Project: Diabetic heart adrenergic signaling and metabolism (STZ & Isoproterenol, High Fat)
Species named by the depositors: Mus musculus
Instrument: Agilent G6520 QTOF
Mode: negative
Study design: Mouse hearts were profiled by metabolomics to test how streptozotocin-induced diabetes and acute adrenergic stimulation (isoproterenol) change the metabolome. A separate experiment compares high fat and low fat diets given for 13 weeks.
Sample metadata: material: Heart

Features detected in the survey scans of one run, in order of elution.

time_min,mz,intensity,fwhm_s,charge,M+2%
26.50,472.259,1.2e3,11,-,-
26.50,642.329,1.1e3,6,-,-
26.50,678.364,1.1e3,19,-,-
26.50,724.363,1.1e3,12,-,-
26.50,514.278,1.1e3,13,-,-
26.50,650.363,1.0e3,10,-,-
26.50,601.325,9.9e2,9,-,-
26.50,746.377,9.1e2,9,-,-
26.50,566.315,9.0e2,32,-,-
26.50,579.320,9.0e2,11,-,-
26.50,598.280,8.7e2,8,-,-
26.50,734.367,8.1e2,12,-,-
26.50,478.280,7.8e2,5,-,-
26.50,616.319,7.7e2,7,-,-
26.50,539.291,7.7e2,12,-,-
26.50,406.251,7.7e2,19,-,-
26.50,614.311,7.7e2,8,-,-
26.52,625.354,1.5e3,14,-,-
26.52,660.363,1.4e3,14,-,-
26.52,565.321,1.4e3,14,-,-
26.52,564.338,1.4e3,7,-,-
26.52,593.325,1.3e3,10,-,-
26.52,530.301,1.3e3,13,-,-
26.52,705.362,1.3e3,9,-,-
26.52,504.299,1.2e3,9,-,-
26.52,600.322,1.2e3,13,-,-
26.52,695.353,1.2e3,12,-,-
26.52,742.382,1.2e3,8,-,-
26.52,603.326,1.1e3,10,-,-
26.52,623.348,1.1e3,7,-,-
26.52,694.347,1.1e3,20,-,-
26.52,274.054,1.1e3,16,-,-
26.52,696.352,1.1e3,22,-,-
26.52,708.356,1.0e3,10,-,-
26.52,632.331,9.4e2,15,-,-
26.52,597.311,8.3e2,12,-,-
26.52,576.311,7.4e2,18,-,-
26.52,776.392,7.4e2,5,-,-
26.52,872.432,7.3e2,5,-,-
26.54,582.360,1.6e3,12,-,-
26.54,491.278,1.5e3,56,-,-
26.54,659.354,1.5e3,17,-,-
26.54,687.371,1.4e3,20,-,-
26.54,476.315,1.4e3,11,-,-
26.54,605.335,1.4e3,22,-,-
26.54,677.354,1.4e3,22,-,-
26.54,712.360,1.3e3,14,-,-
26.54,771.385,1.3e3,19,1,-
26.54,736.373,1.3e3,8,-,-
26.54,781.423,1.3e3,8,-,-
26.54,690.357,1.2e3,13,-,-
26.54,693.355,1.2e3,21,-,-
26.54,813.408,1.2e3,15,-,-
26.54,692.358,1.2e3,8,-,-
26.54,732.386,1.1e3,9,-,-
26.54,249.039,1.1e3,11,-,-
26.54,654.331,1.1e3,9,-,-
26.54,549.295,1.1e3,22,-,-
26.54,795.403,1.0e3,7,-,-
26.54,772.383,8.7e2,9,-,-
26.54,628.323,8.7e2,9,-,-
26.54,570.284,8.3e2,7,-,-
26.54,624.344,7.6e2,10,-,-
26.55,592.329,1.5e3,25,-,-
26.55,662.362,1.5e3,18,-,-
26.55,767.378,1.5e3,8,-,-
26.55,517.287,1.4e3,45,-,-
26.55,621.345,1.4e3,12,-,-
26.55,723.367,1.4e3,11,-,-
26.55,751.369,1.4e3,19,1,-
26.55,345.095,1.3e3,8,-,-
26.55,658.340,1.3e3,11,-,-
26.55,418.247,1.3e3,18,-,-
26.55,677.362,1.3e3,12,-,-
26.55,667.344,1.1e3,17,-,-
26.55,719.373,1.1e3,25,-,-
26.55,380.907,1.1e3,12,-,-
26.55,799.415,1.0e3,19,-,-
26.55,744.374,9.1e2,9,-,-
26.55,594.326,9.1e2,11,-,-
26.55,538.322,9.1e2,25,-,-
26.55,825.421,8.9e2,9,-,-
26.55,500.279,8.7e2,13,-,-
26.55,854.444,8.4e2,6,-,-
26.57,728.372,1.5e3,17,-,-
26.57,769.377,1.5e3,12,1,-
26.57,176.051,1.5e3,8,-,-
26.57,669.366,1.4e3,14,-,-
26.57,686.363,1.4e3,9,-,-
26.57,743.381,1.4e3,7,-,-
26.57,548.300,1.4e3,16,-,-
26.57,653.357,1.2e3,27,-,-
26.57,749.371,1.2e3,12,-,-
26.57,703.364,1.2e3,16,-,-
26.57,817.424,1.2e3,8,1,-
26.57,857.424,1.1e3,7,-,-
26.57,730.380,1.1e3,6,-,-
26.57,779.393,1.1e3,7,1,-
26.57,785.401,1.1e3,14,1,82
26.57,721.376,1.1e3,13,-,-
26.57,759.382,1.1e3,20,-,-
26.57,810.429,1.1e3,7,-,-
26.57,871.430,1.0e3,11,-,-
26.57,774.386,1.0e3,9,-,-
26.57,760.391,9.8e2,9,-,-
26.57,782.410,9.8e2,7,-,-
26.57,747.381,9.4e2,12,-,-
26.57,634.345,9.2e2,17,-,-
26.57,670.344,8.8e2,9,-,-
26.57,733.371,8.8e2,8,-,-
26.57,874.440,8.3e2,12,-,-
26.57,550.128,7.8e2,4,-,-
26.57,788.388,7.3e2,7,-,-
26.57,492.295,7.0e2,9,-,-
26.59,736.365,1.5e3,17,-,-
26.59,639.337,1.5e3,27,1,71
26.59,837.419,1.5e3,5,1,-
26.59,768.378,1.5e3,18,-,-
26.59,757.388,1.4e3,14,-,-
26.59,679.366,1.4e3,13,-,-
26.59,347.214,1.4e3,36,-,-
26.59,716.377,1.3e3,11,-,-
26.59,855.431,1.2e3,6,-,-
26.59,651.354,1.2e3,16,-,-
26.59,721.363,1.1e3,17,-,-
26.59,875.426,1.1e3,19,1,-
26.59,761.386,1.1e3,10,-,-
26.59,784.401,9.1e2,16,-,-
26.59,830.406,9.0e2,12,-,-
26.59,472.254,9.0e2,7,-,-
26.59,137.940,8.4e2,6,-,-
26.59,541.290,8.0e2,10,-,-
26.59,823.400,8.0e2,7,-,-
26.59,814.400,7.3e2,14,-,-
26.60,513.294,1.6e3,33,-,-
26.60,710.347,1.4e3,9,-,-
26.60,630.339,1.1e3,11,-,-
26.60,853.426,1.1e3,16,-,-
26.60,937.434,9.8e2,9,-,-
26.60,525.327,9.6e2,8,-,-
26.60,821.396,9.5e2,5,-,-
26.60,858.416,8.8e2,12,-,-
26.60,650.378,8.8e2,7,-,-
26.60,321.198,8.7e2,45,-,-
26.60,732.368,8.5e2,8,-,-
26.60,520.305,8.1e2,10,-,-
26.60,891.442,7.9e2,7,-,-
26.60,762.378,7.3e2,8,-,-
26.62,789.370,1.4e3,6,1,-
26.62,806.363,1.3e3,8,-,-
26.62,792.393,1.3e3,13,-,-
26.62,499.277,1.3e3,20,-,-
26.62,849.417,1.2e3,9,-,-
26.62,885.431,1.2e3,12,-,-
26.62,796.406,1.1e3,19,1,-
26.62,883.439,1.0e3,6,-,-
26.62,601.333,1.0e3,8,-,-
26.62,593.343,1.0e3,7,-,-
26.62,733.357,9.7e2,15,-,-
26.62,848.420,9.2e2,10,-,-
26.62,886.421,8.3e2,8,-,-
26.62,250.982,8.2e2,19,-,-
26.63,763.366,1.4e3,15,1,-
26.63,845.395,1.2e3,10,1,-
26.63,419.261,1.1e3,10,-,-
26.63,664.347,1.1e3,26,-,-
26.63,391.245,1.1e3,12,-,-
26.63,775.384,1.1e3,18,-,-
26.63,773.397,1.1e3,9,-,-
26.63,692.346,1.0e3,9,-,-
26.63,939.450,9.7e2,7,-,-
26.63,831.397,9.7e2,9,-,-
26.63,748.362,9.6e2,8,-,-
26.63,778.375,9.4e2,6,-,-
26.63,967.459,9.0e2,13,-,-
26.63,903.437,8.9e2,22,-,-
26.63,414.252,8.7e2,13,-,-
26.63,867.419,8.4e2,18,-,-
26.63,907.423,8.3e2,13,-,-
26.65,819.393,1.4e3,18,-,-
26.65,530.323,1.2e3,23,-,-
26.65,731.360,1.2e3,14,-,-
26.65,815.392,1.1e3,17,-,-
26.65,827.417,1.1e3,9,-,-
26.65,749.359,1.0e3,8,-,-
26.65,605.344,1.0e3,21,-,-
26.65,817.406,9.9e2,10,-,-
26.65,911.435,9.6e2,14,-,-
26.65,901.452,9.5e2,11,-,-
26.65,919.438,8.9e2,11,-,-
26.65,941.444,8.9e2,16,-,-
26.65,276.053,8.8e2,9,-,-
26.65,967.445,8.4e2,9,-,-
26.65,804.377,8.0e2,12,-,-
26.65,138.940,7.8e2,29,-,-
26.65,341.033,7.4e2,6,-,-
26.65,556.322,7.3e2,9,-,-
26.65,283.268,7.1e2,7,-,-
26.67,491.273,1.6e3,10,-,-
26.67,504.303,1.5e3,18,-,-
